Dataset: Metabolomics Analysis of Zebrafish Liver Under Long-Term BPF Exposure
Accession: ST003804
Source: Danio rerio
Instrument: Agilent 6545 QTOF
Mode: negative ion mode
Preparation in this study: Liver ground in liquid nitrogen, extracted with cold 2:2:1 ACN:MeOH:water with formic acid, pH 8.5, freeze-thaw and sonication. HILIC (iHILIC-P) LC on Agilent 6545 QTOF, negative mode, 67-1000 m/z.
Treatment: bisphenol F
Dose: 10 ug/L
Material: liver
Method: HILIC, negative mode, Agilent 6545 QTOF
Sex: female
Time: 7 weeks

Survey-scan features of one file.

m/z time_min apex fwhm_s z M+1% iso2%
119.0 0.37 1.2e4 8 - - -
119.0 0.45 1.2e4 6 - - -
119.0 0.57 1.2e4 5 - - -
84.0 0.62 9.6e2 25 - - -
115.1 0.65 7.1e2 34 - - -
89.0 0.65 6.2e2 17 - - -
143.1 0.68 6.2e2 5 - - -
83.0 0.68 5.9e2 17 - - -
104.0 0.70 1.3e3 20 - - -
171.0 0.70 6.8e2 17 - - -
169.1 0.77 7.0e2 19 - - -
336.9 0.78 8.6e2 15 - - -
143.1 0.78 4.4e2 8 - - -
101.0 0.78 4.4e2 19 - - -
208.9 0.80 6.0e2 15 - - -
166.1 0.82 2.7e3 22 - - -
258.9 0.82 4.3e2 14 - - -
343.1 0.82 3.9e2 12 - - -
173.0 0.83 2.4e3 15 - - -
136.0 0.83 4.7e2 21 - - -
154.9 0.83 4.4e2 13 - - -
143.1 0.85 4.4e2 5 - - -
683.3 0.87 1.3e3 4 - - -
495.3 0.88 9.1e2 4 - - -
865.5 0.90 5.2e4 5 1 42 12
509.3 0.90 4.4e4 5 1 22 5
507.3 0.90 1.0e3 5 - - -
339.2 0.92 5.1e3 7 1 17 -
265.1 0.92 4.6e3 6 1 15 -
773.5 0.92 3.6e3 5 1 36 -
747.5 0.92 3.4e3 5 1 36 -
771.5 0.92 1.3e3 4 1 34 -
489.3 0.92 9.3e2 7 - - -
337.2 0.92 8.5e2 6 - - -
250.0 0.92 7.5e2 26 - - -
355.3 0.92 5.5e2 7 - - -
525.3 0.92 5.5e2 7 - - -
745.5 0.92 5.4e2 5 - - -
283.3 0.93 1.6e4 3 - - -
473.3 0.93 1.0e4 7 1 26 5
311.2 0.93 9.0e3 7 1 16 -
325.2 0.93 8.2e3 7 1 18 -
321.2 0.93 6.1e3 6 1 15 7
297.2 0.93 3.1e3 7 1 17 -
279.2 0.93 1.4e3 7 - - -
535.3 0.93 1.1e3 7 - - -
383.4 0.93 8.6e2 6 - - -
590.4 0.93 6.7e2 6 - - -
381.3 0.93 5.2e2 5 - - -
369.3 0.93 4.6e2 4 - - -
353.2 0.93 4.1e2 6 - - -
605.4 0.95 4.9e3 5 1 34 -
719.5 0.95 1.6e3 6 1 42 -
229.1 0.95 1.2e3 5 - - -
591.4 0.95 1.0e3 7 - - -
253.2 0.95 1.0e3 3 - - -
362.2 0.95 8.3e2 6 - - -
481.3 0.95 7.7e2 7 - - -
337.3 0.95 6.5e2 4 - - -
237.1 0.95 6.3e2 25 - - -
370.0 0.95 4.5e2 6 - - -
434.2 0.95 4.2e2 6 - - -
497.3 0.95 4.1e2 4 - - -
327.2 0.97 9.9e4 5 1 15 10
283.3 0.97 4.6e4 5 1 14 1
834.5 0.97 2.7e4 5 1 37 14
885.6 0.97 2.4e4 5 1 30 8
909.6 0.97 2.2e3 6 1 52 -
309.3 0.97 2.0e3 5 - - -
907.5 0.97 1.9e3 5 1 46 -
832.5 0.97 1.4e3 6 1 73 -
307.3 0.97 1.2e3 7 - - -
869.5 0.97 1.0e3 6 - - -
331.3 0.97 1.0e3 6 - - -
820.5 0.97 7.2e2 5 1 56 -
871.5 0.97 5.6e2 4 - - -
903.5 0.97 5.1e2 5 - - -
897.6 0.97 4.1e2 5 - - -
357.3 0.97 4.0e2 4 - - -
255.2 0.98 1.0e5 7 1 12 1
883.5 0.98 6.8e4 5 1 37 -
249.0 0.98 4.8e4 27 - - -
881.5 0.98 4.7e4 5 1 36 -
281.3 0.98 4.6e4 7 1 16 -
279.2 0.98 3.4e4 7 1 15 -
301.2 0.98 1.5e4 7 1 16 26
806.5 0.98 1.4e4 5 1 36 21
855.5 0.98 8.7e3 6 1 42 -
857.5 0.98 5.2e3 6 1 37 22
513.3 0.98 4.4e3 6 1 32 -
879.5 0.98 3.3e3 6 1 49 -
253.2 0.98 3.0e3 7 1 15 -
277.2 0.98 1.9e3 7 1 17 -
654.3 0.98 1.4e3 5 - - -
309.2 0.98 1.4e3 9 - - -
454.2 0.98 1.4e3 6 - - -
305.2 0.98 1.4e3 7 - - -
305.2 0.98 1.3e3 6 - - -
905.5 0.98 1.2e3 6 1 43 -
267.2 0.98 6.3e2 7 - - -
